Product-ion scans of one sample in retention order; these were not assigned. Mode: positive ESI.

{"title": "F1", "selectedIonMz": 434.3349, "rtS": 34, "mz_values": [59.063,119.086,120.089,135.080,136.082,281.139,282.142,283.145,376.261,399.204,417.215], "intensity_values": [100,24,18,9,8,4,5,7,18,5,100]}

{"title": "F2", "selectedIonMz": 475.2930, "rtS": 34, "mz_values": [59.063,88.113,89.116,100.112,302.190,376.262,376.920,376.942,377.265,392.901,399.250,415.217], "intensity_values": [9,15,5,10,5,100,5,5,4,4,3,5]}

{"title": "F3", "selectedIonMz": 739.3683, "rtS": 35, "mz_values": [414.216,425.135,739.371], "intensity_values": [100,31,21]}

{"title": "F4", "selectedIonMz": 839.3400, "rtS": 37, "mz_values": [425.136,453.168,463.364,464.368,839.339], "intensity_values": [29,100,15,16,23]}

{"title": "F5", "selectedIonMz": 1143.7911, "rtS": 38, "mz_values": [376.259,393.286,751.507,768.537,1143.787], "intensity_values": [51,90,32,100,36]}

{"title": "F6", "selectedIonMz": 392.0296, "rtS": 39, "mz_values": [149.022,150.029,205.083,205.130,350.975,376.257], "intensity_values": [28,6,5,5,15,100]}

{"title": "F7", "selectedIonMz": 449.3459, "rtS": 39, "mz_values": [74.098,133.065,298.135,318.303,376.262,432.209,449.349], "intensity_values": [11,1,2,1,10,1,100]}

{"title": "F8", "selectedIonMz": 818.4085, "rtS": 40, "mz_values": [119.088,267.128,281.135,387.181,404.207,414.219,415.209,432.240,633.578,782.098,818.408], "intensity_values": [9,3,9,25,26,6,100,65,23,3,59]}

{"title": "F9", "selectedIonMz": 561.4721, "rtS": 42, "mz_values": [57.070,130.087,147.115,186.186,186.218,376.258,425.126,501.157,544.338,561.470], "intensity_values": [2,3,5,9,14,59,2,3,2,100]}

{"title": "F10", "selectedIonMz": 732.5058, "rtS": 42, "mz_values": [318.300,453.166,454.169,732.509], "intensity_values": [100,9,11,12]}

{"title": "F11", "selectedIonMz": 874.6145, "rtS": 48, "mz_values": [460.412,689.647], "intensity_values": [100,33]}

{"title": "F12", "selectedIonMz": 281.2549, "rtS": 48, "mz_values": [69.047,93.036,113.070,122.031,123.035,127.087,133.061,135.083,149.023,150.026,151.029,206.088,207.093,263.195,281.258], "intensity_values": [4,3,4,6,4,3,3,5,55,76,85,8,16,3,100]}

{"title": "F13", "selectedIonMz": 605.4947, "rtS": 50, "mz_values": [230.246,327.207,376.267,442.324,483.168,508.466,579.068,605.502], "intensity_values": [49,4,1,3,2,2,2,100]}

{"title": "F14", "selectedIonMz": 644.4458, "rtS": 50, "mz_values": [230.248,365.135,366.133,459.287], "intensity_values": [100,9,3,5]}

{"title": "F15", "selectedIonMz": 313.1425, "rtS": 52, "mz_values": [91.055,121.030,149.023,149.058,205.087,226.227,253.103,269.223,281.219,295.173,296.221], "intensity_values": [70,10,100,10,37,4,3,3,7,6,5]}

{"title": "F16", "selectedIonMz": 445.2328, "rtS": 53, "mz_values": [59.063,102.124,103.135,351.132,362.932,392.173,428.379,445.233], "intensity_values": [15,3,1,1,3,3,2,100]}

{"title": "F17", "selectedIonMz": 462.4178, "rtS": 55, "mz_values": [135.083,140.143,202.953,209.143,257.168,322.281,341.027,349.304,350.291,359.252,363.298,402.205,444.237,445.132,445.211,445.225,445.278,462.416], "intensity_values": [1,1,2,2,2,2,3,2,6,3,1,2,3,3,2,2,1,100]}

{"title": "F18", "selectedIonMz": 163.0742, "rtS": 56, "mz_values": [51.025,77.040,105.034,107.053,135.075,135.088,163.077], "intensity_values": [11,49,100,28,10,10,100]}

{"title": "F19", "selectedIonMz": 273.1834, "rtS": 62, "mz_values": [59.062,81.070,83.089,100.075,121.026,121.102,149.057,151.114,167.142,192.083,214.211,217.119,227.139,256.153,256.180,256.223,256.256,273.181], "intensity_values": [3,5,3,3,5,4,4,5,4,6,4,5,3,4,4,3,14,100]}

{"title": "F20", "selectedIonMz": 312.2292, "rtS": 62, "mz_values": [59.054,126.137,179.100,252.186,253.090,254.087,267.180,277.142,277.221,284.176,294.248,294.271,295.123,295.178,295.199,295.219,295.236,312.231], "intensity_values": [3,4,2,3,4,2,2,4,9,3,2,3,2,7,6,2,3,100]}

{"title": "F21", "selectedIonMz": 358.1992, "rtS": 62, "mz_values": [88.114,183.115,184.115,255.195,256.966,284.227,284.242,285.241,300.290,309.244,316.991,341.094,341.209,341.283,358.199], "intensity_values": [3,7,3,4,23,9,17,100,25,4,4,50,4,14,10]}

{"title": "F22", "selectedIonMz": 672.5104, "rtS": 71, "mz_values": [274.274,543.196,590.329,599.257,655.319,672.516], "intensity_values": [100,3,4,7,33,26]}

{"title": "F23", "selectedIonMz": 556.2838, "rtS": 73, "mz_values": [185.078,227.129,228.138,257.136,266.155,273.133,285.063,371.226,380.136,397.152,398.151,398.178,414.271,415.272,415.290,522.289,539.408,556.291], "intensity_values": [5,7,4,30,7,11,6,11,8,6,4,4,4,12,4,14,7,100]}

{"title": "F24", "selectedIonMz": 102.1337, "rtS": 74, "mz_values": [60.048,60.083], "intensity_values": [100,18]}

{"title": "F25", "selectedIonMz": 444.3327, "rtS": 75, "mz_values": [88.108,89.061,102.126,121.064,133.084,165.085,165.097,185.114,315.177,347.312,347.324,364.343,399.246,409.294,409.332,426.325,427.302,427.392], "intensity_values": [7,7,8,8,8,13,9,6,68,13,7,18,16,8,10,6,100,9]}

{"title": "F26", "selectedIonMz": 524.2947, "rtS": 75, "mz_values": [339.289,352.289,383.254,419.246,481.227,506.291,515.840,524.292], "intensity_values": [100,4,4,4,10,15,3,92]}

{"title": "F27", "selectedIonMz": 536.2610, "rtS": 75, "mz_values": [59.061,105.073,121.065,184.078,245.075,279.110,279.121,281.052,399.167,399.194,413.149,483.889,501.278,503.109,519.238,519.265], "intensity_values": [5,9,5,3,9,5,10,45,15,9,3,7,7,13,100,25]}

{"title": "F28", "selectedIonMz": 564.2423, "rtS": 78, "mz_values": [89.063,133.065,279.119,279.131,285.236,367.191,367.210,413.184,413.199,427.188,503.186,521.212,529.900,547.253,547.281,547.332,547.354,564.243], "intensity_values": [3,3,5,4,2,3,3,3,7,2,39,4,2,8,3,6,2,100]}

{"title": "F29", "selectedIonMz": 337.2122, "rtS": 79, "mz_values": [59.063,337.214], "intensity_values": [100,73]}

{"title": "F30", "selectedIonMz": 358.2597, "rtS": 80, "mz_values": [88.113,175.110,193.120,197.077,221.112,221.192,249.177,253.143,256.965,281.212,281.242,285.225,309.205,309.238,323.294,341.091,341.228,341.269], "intensity_values": [8,14,18,7,24,7,8,26,49,27,8,7,99,9,7,100,7,9]}

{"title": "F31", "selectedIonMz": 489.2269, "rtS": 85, "mz_values": [59.068,59.086,105.067,105.077,133.084,195.118,203.106,211.065,249.117,369.162,387.077,392.341,409.378,489.221], "intensity_values": [3,3,9,2,6,10,3,2,25,5,9,51,19,100]}

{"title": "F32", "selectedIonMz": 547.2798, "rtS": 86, "mz_values": [59.063,133.086,177.113,184.073,185.078,247.204,248.206,291.219,291.237,292.236,305.118,403.234,404.231,404.264,529.310,529.383,530.372,547.278], "intensity_values": [8,3,2,18,4,2,3,2,3,6,2,3,7,3,2,5,38,100]}

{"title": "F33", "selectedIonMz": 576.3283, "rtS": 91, "mz_values": [88.112,133.085,149.022,177.115,207.096,279.159,281.159,298.311,321.292,459.233,459.256,462.993,479.396,496.420,518.320,518.343,576.331], "intensity_values": [17,3,6,3,4,9,9,6,4,11,19,3,41,100,42,3,71]}

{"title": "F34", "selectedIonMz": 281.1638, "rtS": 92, "mz_values": [121.028,122.035,149.022,150.026,151.028,205.087,206.089,207.093,281.165], "intensity_values": [4,4,55,82,100,3,10,17,29]}

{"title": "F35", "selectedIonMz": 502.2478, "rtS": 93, "mz_values": [89.060,121.065,133.085,165.090,177.109,209.118,247.201,271.148,291.229,359.210,361.269,361.289,443.270,485.349], "intensity_values": [7,6,7,7,4,6,3,4,14,35,4,4,4,100]}

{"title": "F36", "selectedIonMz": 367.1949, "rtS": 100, "mz_values": [88.113,89.116,97.967,105.001,133.029,151.005,191.033,229.060,231.073,279.156,322.309,367.193], "intensity_values": [16,4,1,1,1,1,1,1,1,2,1,100]}

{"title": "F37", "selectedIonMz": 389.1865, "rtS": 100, "mz_values": [59.064,88.107,129.051,130.052,207.026,372.228,389.190], "intensity_values": [7,2,1,4,8,2,100]}

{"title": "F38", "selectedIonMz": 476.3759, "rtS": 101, "mz_values": [85.029,177.118,177.163,308.111,313.267,313.279,364.181,375.174,415.218,415.234,433.230,441.308,459.255,459.279,467.771,476.374], "intensity_values": [3,2,1,1,3,6,2,1,7,3,26,3,1,5,1,100]}

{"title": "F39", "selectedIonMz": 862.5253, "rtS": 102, "mz_values": [360.363,534.279,534.308,689.653,862.529], "intensity_values": [8,4,19,1,100]}

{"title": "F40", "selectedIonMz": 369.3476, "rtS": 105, "mz_values": [59.062,88.115,89.119,164.952,166.082,243.057,266.982,282.284,301.130,301.150,311.181,316.277,327.066,327.080,369.349], "intensity_values": [49,6,8,5,5,6,3,14,28,18,11,15,7,22,100]}

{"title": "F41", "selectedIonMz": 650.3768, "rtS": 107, "mz_values": [145.068,147.046,184.076,189.092,191.071,282.268,355.227,453.227,453.262,509.385,524.367,532.340,532.365,546.262,563.410,589.220,618.379], "intensity_values": [15,100,12,6,24,29,8,18,54,10,29,20,10,30,30,52,21]}

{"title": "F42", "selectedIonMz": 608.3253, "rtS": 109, "mz_values": [104.109,149.023,184.074,205.081,279.151,279.162,313.145,433.201,445.198,492.293,503.197,546.262,548.259,548.290,550.329,550.348,550.376,608.320], "intensity_values": [3,3,10,3,2,6,13,4,5,6,3,2,9,17,6,12,3,100]}

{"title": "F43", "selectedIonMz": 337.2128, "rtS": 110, "mz_values": [59.063,254.157,279.094,319.194,320.294,337.213], "intensity_values": [100,5,4,8,14,72]}

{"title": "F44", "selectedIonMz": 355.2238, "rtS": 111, "mz_values": [59.062,81.071,107.050,135.079,147.079,149.025,149.066,177.131,187.118,215.141,229.036,233.151,296.297,323.267,337.268,337.335,338.286,355.220], "intensity_values": [4,3,5,30,3,13,10,13,3,8,7,33,5,11,4,27,2,100]}

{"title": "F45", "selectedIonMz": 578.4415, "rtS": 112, "mz_values": [252.268,264.262,282.279,300.288,301.137,437.333,457.203,475.236,517.156,518.254,578.443], "intensity_values": [5,3,79,64,3,5,67,3,5,80,100]}

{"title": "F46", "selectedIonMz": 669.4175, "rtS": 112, "mz_values": [343.200,365.185,365.211,423.198,529.303,529.332,530.157,533.328,548.308,549.308,608.317,609.175,609.244,609.298,609.326,609.362,652.327,669.413], "intensity_values": [1,5,1,1,2,9,2,1,3,2,4,2,2,3,16,5,1,100]}

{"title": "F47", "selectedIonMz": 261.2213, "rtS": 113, "mz_values": [98.975,107.050,121.061,135.080,149.099,158.996,160.004,163.112,177.130,191.141,201.060,205.159,261.221], "intensity_values": [10,53,9,100,3,11,4,54,9,18,4,7,67]}

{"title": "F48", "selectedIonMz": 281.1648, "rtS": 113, "mz_values": [121.031,122.032,123.033,149.022,150.026,151.027,205.086,206.089,207.090,281.162], "intensity_values": [4,5,3,50,73,100,3,11,22,31]}

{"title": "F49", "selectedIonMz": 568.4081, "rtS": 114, "mz_values": [184.073,492.344,510.355,568.408], "intensity_values": [11,6,100,15]}

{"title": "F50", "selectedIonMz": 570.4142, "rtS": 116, "mz_values": [184.071,371.225,494.350,511.280,511.358,512.359,540.316,553.434], "intensity_values": [7,14,6,13,15,100,3,4]}

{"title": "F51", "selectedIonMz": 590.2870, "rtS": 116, "mz_values": [89.067,311.260,312.241,312.258,312.284,473.267,532.328,532.342,532.359,573.390,573.444,590.295], "intensity_values": [2,4,5,4,9,25,18,33,13,15,3,100]}

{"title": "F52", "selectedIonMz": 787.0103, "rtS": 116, "mz_values": [104.109,473.267,532.338,533.339,787.006], "intensity_values": [3,23,100,8,37]}

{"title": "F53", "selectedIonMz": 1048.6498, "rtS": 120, "mz_values": [104.111,473.264,510.353,511.367,532.339,533.337,548.310,1041.667,1041.711,1041.751,1042.699,1048.645], "intensity_values": [2,2,4,2,41,1,5,3,4,5,2,100]}

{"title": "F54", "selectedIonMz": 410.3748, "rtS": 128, "mz_values": [59.063,132.118,132.134,410.376], "intensity_values": [17,3,4,100]}

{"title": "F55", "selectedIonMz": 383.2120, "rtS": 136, "mz_values": [81.072,163.111,301.142,301.211,323.231,323.326,365.314,365.346,383.213], "intensity_values": [3,5,100,42,4,4,4,5,44]}

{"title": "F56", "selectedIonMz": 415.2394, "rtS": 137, "mz_values": [119.084,295.194,296.199,313.203,355.145,355.215], "intensity_values": [4,100,5,5,5,30]}

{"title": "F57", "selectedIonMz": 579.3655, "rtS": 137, "mz_values": [301.141,301.211,579.360], "intensity_values": [100,9,10]}

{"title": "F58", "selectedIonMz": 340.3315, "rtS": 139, "mz_values": [57.072,59.064,109.099,165.159,215.031,239.143,282.252,282.279,298.315,312.320,322.311,323.294,340.329], "intensity_values": [2,52,3,3,2,3,3,50,3,3,5,6,100]}

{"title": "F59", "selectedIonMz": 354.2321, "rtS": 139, "mz_values": [59.063,103.079,184.071,295.188,313.208,319.295,337.229,337.320], "intensity_values": [5,5,9,100,24,12,8,29]}

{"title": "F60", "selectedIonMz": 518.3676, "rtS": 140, "mz_values": [59.064,121.098,159.065,227.120,240.261,245.132,265.257,301.198,313.264,313.273,381.302,381.347,441.310,483.360,483.396,501.348,501.381,518.361], "intensity_values": [4,3,53,3,8,6,9,4,4,25,96,3,35,37,5,11,9,100]}

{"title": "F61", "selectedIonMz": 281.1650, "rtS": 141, "mz_values": [122.030,149.022,150.025,151.028,205.085,206.089,207.093,281.169], "intensity_values": [4,56,90,100,5,7,18,24]}

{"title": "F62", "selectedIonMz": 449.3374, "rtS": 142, "mz_values": [59.063,88.113,171.150,346.316,449.339], "intensity_values": [24,3,3,3,100]}

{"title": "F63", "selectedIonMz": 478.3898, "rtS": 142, "mz_values": [59.063,88.113,109.107,167.991,279.233,293.240,371.086,418.249,437.122,443.234,443.266,478.383], "intensity_values": [2,44,3,11,2,4,2,3,3,3,7,100]}

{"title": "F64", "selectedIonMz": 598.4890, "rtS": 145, "mz_values": [99.115,104.104,242.284,257.255,279.175,301.136,301.263,301.294,320.122,321.194,447.364,598.487], "intensity_values": [1,3,1,1,9,4,4,3,4,2,11,100]}

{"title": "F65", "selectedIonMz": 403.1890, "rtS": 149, "mz_values": [59.063,139.001,271.095,321.209,329.086,343.199,343.214,350.328,362.230,386.333], "intensity_values": [9,28,42,100,3,35,11,5,12,4]}

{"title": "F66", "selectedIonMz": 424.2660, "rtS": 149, "mz_values": [58.070,105.069,105.078,133.084,155.009,239.149,301.148,301.164,305.230,321.203,322.208,323.218,329.194,364.275,383.241,389.339,407.352,424.264], "intensity_values": [5,12,6,3,3,9,3,5,12,22,9,38,3,8,7,2,4,100]}

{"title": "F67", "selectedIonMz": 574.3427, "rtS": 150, "mz_values": [149.022,205.085,279.159,296.187,492.343,515.306], "intensity_values": [53,40,100,4,4,6]}

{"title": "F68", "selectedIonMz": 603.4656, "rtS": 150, "mz_values": [321.209,339.223,542.220,542.243,603.465], "intensity_values": [96,6,13,5,100]}

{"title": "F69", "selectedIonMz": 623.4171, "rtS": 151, "mz_values": [59.064,270.292,328.087,345.274,354.244,435.308,503.241,520.278,547.328,547.346,623.416], "intensity_values": [5,3,4,1,3,17,8,2,3,9,100]}

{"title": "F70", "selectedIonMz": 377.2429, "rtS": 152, "mz_values": [149.027,160.988,171.042,172.112,196.941,212.971,217.054,256.965,261.043,304.891,316.987,317.017,317.247,318.105,336.184,336.302,377.241], "intensity_values": [2,1,1,1,1,1,2,14,4,1,2,2,2,1,21,1,100]}

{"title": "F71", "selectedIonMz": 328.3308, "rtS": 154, "mz_values": [59.063,98.983,270.281,280.298,293.195,310.307,311.294,328.332], "intensity_values": [66,3,8,4,3,50,16,100]}

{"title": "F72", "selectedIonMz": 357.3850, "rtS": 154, "mz_values": [88.112,270.279,297.285,298.306,339.382,340.255,340.339,357.381], "intensity_values": [100,27,3,7,36,9,5,58]}

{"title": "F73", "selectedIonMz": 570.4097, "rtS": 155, "mz_values": [292.257,301.143,510.203,570.417], "intensity_values": [8,100,7,37]}

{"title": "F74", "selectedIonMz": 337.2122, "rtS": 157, "mz_values": [59.062,279.092,337.214], "intensity_values": [100,5,69]}

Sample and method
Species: Mus musculus
Material: dorsal root ganglia
Treatment: high-fat diet plus streptozotocin
Strain: C57BL/6
Time: 16 weeks of age
Project: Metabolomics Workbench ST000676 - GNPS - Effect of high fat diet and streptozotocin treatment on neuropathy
